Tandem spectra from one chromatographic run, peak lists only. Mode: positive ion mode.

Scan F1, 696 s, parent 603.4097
strong (>30%): 89.0557 133.0831 177.1104 277.2070 603.4011
medium (5-30%): 209.1151 221.1233 221.1464 232.1325 233.1850 321.2482 515.3641 566.3438 596.8923

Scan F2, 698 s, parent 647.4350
strong (>30%): 121.0621 177.1092 535.3057 647.4420
medium (5-30%): 89.0571 109.0991 116.0600 133.0841 147.0754 221.1418 233.1877 279.1638 452.9075 471.3253

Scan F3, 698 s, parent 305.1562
strong (>30%): 305.1562
medium (5-30%): 238.9064 279.0839 303.2402

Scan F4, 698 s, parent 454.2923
strong (>30%): 451.2923
medium (5-30%): 89.0600 113.1181 133.0848 177.1284 203.1204 233.1970 243.1518 277.2169 326.7138 389.2147 389.7089 445.2871 452.2916

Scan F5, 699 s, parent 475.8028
strong (>30%): 89.0562 102.0651 113.1279 133.0830 144.0782 177.1062 207.1349 210.1154 254.1461 265.1635 270.1467 411.7354 419.2344 467.2910

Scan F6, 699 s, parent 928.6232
strong (>30%): 757.4705 928.6291
medium (5-30%): 121.0612 133.0852 177.1124 234.1933 277.2147 435.2215 670.8454 758.4670 911.6047 912.6318 924.0166 925.0121

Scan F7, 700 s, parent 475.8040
strong (>30%): 89.0580 121.0617 133.0843 166.0896 177.1133 209.1174 233.1870 254.1366 409.2533 411.2300 459.2838 464.8153 467.2920 467.7947

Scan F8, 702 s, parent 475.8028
strong (>30%): 89.0615 113.1302 113.1422 121.0654 133.0844 166.0943 177.1104 209.1145 361.2028 411.2353 459.2844 464.8146 467.2870 475.8020

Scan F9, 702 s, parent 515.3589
strong (>30%): 89.0588 121.0631 133.0852 166.0882 177.1129 277.2168 321.2307 403.2287 515.3666
medium (5-30%): 355.7162 405.2805 452.7634 505.2945 509.8475

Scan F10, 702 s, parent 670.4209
strong (>30%): 670.4202
weak (<5%): 133.0844 155.0694 177.1146 183.0991 199.0884 202.0765 331.1694 419.2278 420.2112 650.4390 667.4738 668.4153 668.4858

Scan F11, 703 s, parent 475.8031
strong (>30%): 89.0597 133.0856 323.7378 326.2078 408.7663 409.2546 411.2331 459.2927 467.2910 467.8028
medium (5-30%): 184.8806 199.1275 233.1883 465.3125

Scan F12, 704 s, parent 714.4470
strong (>30%): 714.4469
weak (<5%): 133.0868 199.0918 215.0885 259.1128 287.1494 331.1753 375.1973 463.2574 479.2451 641.3532 710.4938 711.5006 712.5015

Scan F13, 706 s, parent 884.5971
strong (>30%): 884.5956
medium (5-30%): 89.0577 121.0661 133.0836 149.0957 165.0862 177.1095 233.1881 277.2181 713.4496 714.4412 867.5696 868.5923
weak (<5%): 147.0788

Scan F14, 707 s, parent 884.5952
strong (>30%): 884.5955
medium (5-30%): 89.0595 233.1872 277.2147 713.4424 868.5746
weak (<5%): 87.0411 131.0689 147.0779 177.1156 278.2167 714.4644 867.5738 882.5298

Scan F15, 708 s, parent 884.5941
strong (>30%): 884.5925
medium (5-30%): 89.0545 233.1885 277.2154 713.4417 867.5632
weak (<5%): 131.0684 133.0841 147.0787 177.1115 234.1958 278.2155 714.4423 868.5656

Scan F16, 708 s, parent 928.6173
strong (>30%): 928.6274
medium (5-30%): 87.0476 89.0595 121.0665 133.0822 234.1928 247.9344 277.2163 694.0355 757.4858 758.4748 911.6021 912.5874 924.0031

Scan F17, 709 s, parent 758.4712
strong (>30%): 758.4719
medium (5-30%): 754.5210 755.5103
weak (<5%): 133.0840 169.0826 199.0939 243.1126 262.0974 271.1485 331.1669 391.1920 435.2178 523.2628 685.3744

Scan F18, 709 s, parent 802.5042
strong (>30%): 802.5010
medium (5-30%): 287.1453 303.1474 375.1927 798.5575 799.5547
weak (<5%): 171.0701 199.0961 200.0967 276.0613 317.2221 331.1623 797.9536 798.4988

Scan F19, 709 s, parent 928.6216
strong (>30%): 233.1886 926.6461 928.6190
medium (5-30%): 89.0601 133.0893 147.0786 165.0880 277.1986 307.7481 390.9886 687.0778 757.4744 758.4804 924.0253

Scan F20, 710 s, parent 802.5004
strong (>30%): 802.5012
medium (5-30%): 798.5418
weak (<5%): 243.1223 347.1635 375.2000 391.1905 463.2484 523.2651 551.3077 669.3795 669.4203 781.5131 799.5344 799.5690

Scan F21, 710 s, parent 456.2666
strong (>30%): 456.2725
medium (5-30%): 121.0588 133.0834 144.0837 155.0959 159.1167 170.9612 183.0932 276.1574 282.1805 326.1943 346.8031 445.2751 453.7935

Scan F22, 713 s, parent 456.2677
strong (>30%): 456.2695
medium (5-30%): 183.1053 233.1987 242.8482 246.1032 284.8166 320.8643 321.2660 414.2757 419.2237 445.7834 449.8373 451.2348 453.7788

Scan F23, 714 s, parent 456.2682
strong (>30%): 456.2689
medium (5-30%): 89.0565 93.0645 121.0646 133.0863 165.0902 184.8885 231.0846 277.2134 287.1436 372.7079 373.7063 385.7937 423.2849

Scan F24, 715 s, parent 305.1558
strong (>30%): 305.1568
medium (5-30%): 186.9839 213.2313 239.1176 281.9532 303.1281

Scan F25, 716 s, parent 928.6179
strong (>30%): 758.4667 928.6254
medium (5-30%): 89.0576 133.0841 147.0788 155.0797 233.1876 234.1838 277.2171 318.1874 353.1970 757.4628 759.4738 911.6089

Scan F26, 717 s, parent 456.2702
strong (>30%): 456.2668
medium (5-30%): 133.0871 134.0873 166.0894 188.0983 210.1176 233.1923 254.1412 277.2108 389.2074 389.7177 409.7885 445.2709 453.7784

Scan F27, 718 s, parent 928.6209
strong (>30%): 233.1900 757.4523 924.0142 928.6215
medium (5-30%): 89.0599 121.0647 133.0847 234.1842 287.1479 353.2169 396.8887 669.4220 758.4523 911.6059

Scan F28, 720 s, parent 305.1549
strong (>30%): 305.1579
medium (5-30%): 90.9819 207.8727 212.2421 262.8539 287.1026
weak (<5%): 238.8396

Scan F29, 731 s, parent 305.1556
strong (>30%): 305.1560
medium (5-30%): 91.0583 162.9066
weak (<5%): 231.0810 243.8849 303.1386

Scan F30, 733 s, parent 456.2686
strong (>30%): 456.2701
medium (5-30%): 155.0980 166.0887 210.1122 221.1283 260.1685 277.2140 358.1974 389.2152 407.2002 445.7918 446.2425 449.9881 451.2369

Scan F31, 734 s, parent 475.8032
strong (>30%): 89.0574 113.1376 121.0645 144.0864 177.1114 277.0724 277.2156 326.2153 408.7518 411.2266 459.2793 460.2792 467.2911 467.7904

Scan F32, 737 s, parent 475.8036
strong (>30%): 133.0894 144.0839 165.0916 177.1105 183.0570 191.1069 232.1317 277.2169 408.7463 411.2271 459.2739 464.8145 467.2836 467.7839

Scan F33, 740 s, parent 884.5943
strong (>30%): 884.5888
medium (5-30%): 89.0595 127.0391 133.0833 147.0800 177.1176 233.1873 277.2126 713.4472 714.4401 715.4476 867.5724
weak (<5%): 251.1339 409.3052

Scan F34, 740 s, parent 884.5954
strong (>30%): 884.5978
medium (5-30%): 89.0575 133.0829 163.1095 165.0857 191.1067 233.1904 277.2091 278.2177 713.4380 714.4322 867.5963
weak (<5%): 121.0638 284.8051

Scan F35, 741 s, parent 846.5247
strong (>30%): 846.5257
medium (5-30%): 277.2151 713.4421 808.0018 842.5653 843.5753
weak (<5%): 150.0997 243.1274 245.9483 287.1419 479.2303 773.4130 825.5554 843.5267

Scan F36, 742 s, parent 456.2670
strong (>30%): 456.2657
medium (5-30%): 113.1346 144.0791 166.0908 184.8876 210.1198 215.0895 227.1180 232.1301 276.1537 277.2074 287.1416 393.2076 407.2043

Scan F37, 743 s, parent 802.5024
strong (>30%): 802.5024
medium (5-30%): 798.5529 799.5553
weak (<5%): 235.1927 257.1405 331.1785 375.1951 463.2631 523.2705 551.3001 568.3239 669.4219 730.4006 800.5452

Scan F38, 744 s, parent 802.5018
strong (>30%): 802.4999
medium (5-30%): 798.5450
weak (<5%): 89.0595 171.0609 243.1189 244.1270 271.1508 347.1692 463.2441 551.3101 669.4180 729.4056 781.5526 799.5540

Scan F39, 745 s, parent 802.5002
strong (>30%): 802.4994
medium (5-30%): 479.2444 798.5427 799.5450
weak (<5%): 171.0619 177.1084 199.0943 233.1899 243.1169 271.1516 464.2547 669.4214 781.5225 800.5586

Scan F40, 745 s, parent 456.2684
strong (>30%): 456.2669
medium (5-30%): 89.0593 155.0980 166.0970 243.1613 260.1674 270.1541 284.8115 389.2015 389.2221 389.7139 445.2852 445.7828 454.2885

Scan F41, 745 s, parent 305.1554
strong (>30%): 305.1581
weak (<5%): 206.0170 206.9666 209.1733 212.1738 231.0824 302.1546 303.1513

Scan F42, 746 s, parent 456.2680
strong (>30%): 456.2653
medium (5-30%): 89.0592 113.1320 119.0928 133.0837 144.0790 188.0996 254.1634 287.1435 304.1814 419.1538 435.2208 453.7904 454.2114

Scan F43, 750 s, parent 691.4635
strong (>30%): 89.0577 149.0923 176.0945 190.8997 209.1120 219.1232 234.1989 277.2178 321.2463 559.3815 579.3284 625.3929 688.3969 691.4727

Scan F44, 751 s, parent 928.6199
strong (>30%): 757.4727 758.4696 928.6282
medium (5-30%): 131.0713 133.0841 147.0774 209.1141 233.1916 234.1921 538.3338 710.5698 759.4915 911.5966 924.0222

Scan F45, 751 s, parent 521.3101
strong (>30%): 89.0608 503.3067 521.3096
medium (5-30%): 87.0495 133.0859 232.1306 233.1853 235.9640 240.1611 259.2047 349.1885 455.2685 468.7848 502.3434

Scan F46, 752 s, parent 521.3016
strong (>30%): 133.0829 177.1077 503.3047 521.3027
medium (5-30%): 89.0588 188.1024 232.1276 238.0667 254.1404 277.2076 315.1753 326.2082 455.2492 511.8141

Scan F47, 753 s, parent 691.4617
strong (>30%): 89.0566 121.0675 133.0811 177.1090 191.1131 253.1326 259.2003 261.2236 277.2143 321.2345 536.3102 625.4054 688.3965 691.4694

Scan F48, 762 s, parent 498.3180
strong (>30%): 495.3178
medium (5-30%): 89.0593 121.0640 133.0864 489.8198 496.3207
weak (<5%): 210.1160 277.2179 284.8127 431.2628 433.2433 433.7413 487.3283 490.3156

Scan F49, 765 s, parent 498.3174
strong (>30%): 495.3193
medium (5-30%): 89.0593 133.0848 233.1900 431.2611 433.2414 487.3316 496.3223
weak (<5%): 243.1556 304.6952 368.2551 433.7436 489.8040 494.3112

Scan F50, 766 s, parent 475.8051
strong (>30%): 89.0592 121.0637 133.0847 188.1024 233.1868 254.1451 265.1630 283.1740 407.1972 411.2297 459.2733 460.2869 465.3058 467.2921

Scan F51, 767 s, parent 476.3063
strong (>30%): 89.0580 133.0847 147.0757 177.1151 188.1103 203.1195 233.1917 278.2271 409.2538 411.2212 459.2803 465.3078 467.2918 473.3487

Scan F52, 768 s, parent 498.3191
strong (>30%): 495.3188
medium (5-30%): 133.0831 221.1402 496.3226
weak (<5%): 254.1401 431.2751 433.2485 433.7443 486.8220 489.2982 489.8042 494.3174 495.2407 498.3175

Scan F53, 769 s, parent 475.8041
strong (>30%): 89.0585 121.0627 133.0820 233.1877 243.1482 282.1796 409.7426 411.2362 457.2970 459.2724 464.8145 467.2943 473.3304 475.8065

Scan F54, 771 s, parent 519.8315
strong (>30%): 89.0580 133.0842 177.1099 243.1492 326.2067 444.2904 452.7845 503.3010 508.8400 509.3468 511.3155 512.3301 519.8269
medium (5-30%): 482.0683

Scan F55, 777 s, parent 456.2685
strong (>30%): 456.2661
medium (5-30%): 165.0959 166.0919 177.1140 187.0695 210.1170 225.1160 331.1746 389.2126 389.7199 441.2863 445.2846 453.2057 454.2993

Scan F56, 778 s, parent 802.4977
strong (>30%): 802.5013
medium (5-30%): 798.5449
weak (<5%): 155.0630 184.8849 233.1946 235.2003 243.1188 257.1370 271.1530 375.1887 435.2164 551.2939 799.4841 799.5411

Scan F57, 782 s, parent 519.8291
strong (>30%): 89.0604 121.0633 133.0820 134.0870 177.1185 190.9018 221.1300 254.1398 277.2115 407.2109 503.2997 508.8381 511.3237 517.3539

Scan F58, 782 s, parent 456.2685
strong (>30%): 456.2655
medium (5-30%): 90.9774 107.9654 133.0794 166.0936 188.1048 210.1166 247.1496 248.1301 282.6957 298.1557 367.2056 435.1956 445.2091

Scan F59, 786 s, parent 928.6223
strong (>30%): 757.4736 758.4814 928.6248
medium (5-30%): 89.0601 117.0881 121.0707 133.0846 177.1081 233.1908 259.2040 277.2177 626.3859 911.5966 912.6002

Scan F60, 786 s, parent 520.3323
strong (>30%): 133.0842 348.7235 503.2926 508.8351 511.8200 520.3386
medium (5-30%): 134.0860 165.0900 166.0911 177.1126 182.0777 277.2106 290.6813 518.2908

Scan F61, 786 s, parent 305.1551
strong (>30%): 305.1545
medium (5-30%): 303.1423
weak (<5%): 163.9032 262.9045 275.2141

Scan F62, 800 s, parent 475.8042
strong (>30%): 89.0585 133.0802 177.1131 188.1126 191.1055 210.1160 232.1246 233.1879 304.1900 411.2275 415.2525 459.2764 460.2784 467.2892

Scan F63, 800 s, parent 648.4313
strong (>30%): 277.2170 648.4269
medium (5-30%): 89.0570 121.0631 131.0772 133.0859 165.0844 209.1155 233.1902 321.2354 581.3521 582.3644 603.3973 645.3633

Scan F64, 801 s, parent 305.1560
strong (>30%): 305.1559
medium (5-30%): 303.1330
weak (<5%): 212.2206 280.9909

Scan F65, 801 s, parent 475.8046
strong (>30%): 89.0576 121.0636 133.0829 147.0762 277.2178 411.2268 459.2766 467.7963
medium (5-30%): 232.1306 400.2404 408.7487 464.8168 473.3247 475.7988

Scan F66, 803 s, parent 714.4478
strong (>30%): 714.4484
weak (<5%): 199.0943 243.1178 287.1459 347.1654 375.2021 391.1938 463.2517 479.2463 641.3469 710.5030 711.4944

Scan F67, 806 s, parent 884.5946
strong (>30%): 713.4454 884.5924
medium (5-30%): 89.0589 131.0678 133.0843 163.1112 233.1906 234.1883 277.2163 581.3692 714.4451 715.4632 757.4771 867.5839

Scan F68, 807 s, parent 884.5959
strong (>30%): 233.1897 713.4503 714.4428 884.5948
medium (5-30%): 89.0597 133.0863 165.0880 175.0936 177.1111 234.1900 277.2168 757.4621 867.5811 868.5871

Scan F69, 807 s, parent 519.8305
strong (>30%): 89.0616 133.0845 135.0815 177.1119 190.8988 199.1261 211.1344 243.0910 254.1391 453.2703 455.2597 508.8401 511.3201 517.3660

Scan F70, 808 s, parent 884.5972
strong (>30%): 713.4442 884.5961
medium (5-30%): 121.0630 133.0850 155.0688 177.1120 209.1157 233.1913 277.2132 714.4442 757.4801 867.5648
weak (<5%): 715.4419 818.4581

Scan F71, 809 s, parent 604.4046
strong (>30%): 604.4083
medium (5-30%): 89.0607 122.0723 133.0837 177.1061 233.1859 253.1342 271.1517 277.2042 291.0194 537.3424 537.3762 538.3423 601.3351

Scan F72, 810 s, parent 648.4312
strong (>30%): 581.3671 648.4348
medium (5-30%): 119.0892 133.0747 133.0936 163.1144 165.1237 233.1869 277.2174 310.9250 383.7485 582.3617 635.3889 646.3657

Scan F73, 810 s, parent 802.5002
strong (>30%): 802.4998
medium (5-30%): 669.4224 798.5497 799.5485
weak (<5%): 199.0923 259.1148 271.1465 551.2927 567.3087 670.4288 729.4080 730.4059 781.5210 798.3611

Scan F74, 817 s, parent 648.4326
strong (>30%): 648.4313
medium (5-30%): 134.0927 176.0624 177.1071 215.1456 221.1405 233.1910 277.2188 303.2259 443.2369 482.2698 581.3655 582.3655 646.4570

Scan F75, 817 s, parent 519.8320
strong (>30%): 89.0597 133.0899 210.1194 233.1900 278.2206 452.7706 455.2492 503.3087 508.8419 511.3186 511.8220 512.3176 517.3649 519.8304

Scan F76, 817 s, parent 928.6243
strong (>30%): 757.4742 758.4876 928.6251
medium (5-30%): 89.0621 117.0884 140.0695 147.0825 177.1102 191.1072 233.1794 537.3479 667.4089 713.4354 801.4992

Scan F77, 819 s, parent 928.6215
strong (>30%): 757.4710 758.4763 928.6207
medium (5-30%): 133.0841 233.2558 259.1190 277.2170 278.2139 287.1429 625.3965 761.4714 802.4960 911.5872 924.0150

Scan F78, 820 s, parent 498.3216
strong (>30%): 495.3205
medium (5-30%): 89.0600 433.2448 495.2622 496.3192
weak (<5%): 133.0861 177.1124 226.9509 284.8124 430.7643 431.2696 431.7668 434.2439 489.3100

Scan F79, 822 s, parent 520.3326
strong (>30%): 89.0581 133.0840 210.1138 216.9267 221.1372 393.2052 407.1971 455.2547 455.7514 503.2975 511.3136 511.8254 517.3575 520.3393

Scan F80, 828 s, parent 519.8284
strong (>30%): 89.0568 113.0608 133.0852 147.0772 177.1101 221.1343 277.2146 449.2731 455.2610 455.7562 503.3079 511.3347 511.8344 517.3624

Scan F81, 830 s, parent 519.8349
strong (>30%): 89.0600 133.0814 177.1080 233.1900 254.1456 265.1550 453.7738 455.2560 503.3026 508.8457 509.3633 511.3138 517.3525 519.8389

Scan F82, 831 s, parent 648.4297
strong (>30%): 581.3680 648.4371
medium (5-30%): 133.0831 226.9509 233.1839 277.2167 327.2058 563.3754 566.3443 567.3435 569.3436 582.3671 645.5179 646.3762

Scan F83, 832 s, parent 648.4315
strong (>30%): 581.3573 648.4318
medium (5-30%): 133.0858 177.1117 234.1942 312.9076 408.2748 566.8595 582.3795 583.3740 631.3785 644.4952 645.5046 646.3400

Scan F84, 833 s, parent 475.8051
strong (>30%): 89.0594 121.0668 133.0837 166.0882 177.1103 221.1352 277.2141 408.7497 411.7251 459.2843
medium (5-30%): 165.0906 254.1438 409.2520 467.2848

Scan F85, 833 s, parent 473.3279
strong (>30%): 89.0591 121.0625 133.0860 165.0893 233.1899 277.2127 359.1937 360.1957 411.1225 411.2262 411.7273 459.2805 471.3254
medium (5-30%): 295.7002

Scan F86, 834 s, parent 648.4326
strong (>30%): 581.3580 645.3660 648.4305
medium (5-30%): 147.0795 166.1001 174.9861 233.1771 277.2097 409.7669 441.2785 582.3755 644.5100 645.4904 646.5000

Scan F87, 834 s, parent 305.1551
strong (>30%): 305.1547
medium (5-30%): 303.1420
weak (<5%): 80.0474 111.1188 113.0567 168.9915 212.2373 261.1319

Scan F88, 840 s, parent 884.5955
strong (>30%): 884.5951
medium (5-30%): 89.0577 133.0835 177.1107 233.1869 277.2158 713.4461 714.4479 757.4766 867.5767
weak (<5%): 135.0819 147.0839 715.4265 758.4819

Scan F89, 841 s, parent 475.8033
strong (>30%): 89.0611 121.0646 165.0912 177.1097 276.1577 277.2144 282.1833 298.1754 411.2274 459.2807 464.8093 467.2886 467.7884 473.3281

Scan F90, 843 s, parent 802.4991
strong (>30%): 802.5026
medium (5-30%): 669.4247 798.5433
weak (<5%): 183.0983 218.0773 246.1049 271.1503 287.1449 463.2573 479.2529 567.2968 670.4152 729.3959 799.5561

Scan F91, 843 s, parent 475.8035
strong (>30%): 89.0574 133.0825 147.0812 221.1357 233.1918 326.2011 397.2484 407.2039 411.7360 459.2843 467.2892 467.7745 475.8044
medium (5-30%): 473.3344

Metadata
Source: Citrus sinensis
Instrument: maXis 4G
Material: leaf
Extract: ethanol (100%)
Project: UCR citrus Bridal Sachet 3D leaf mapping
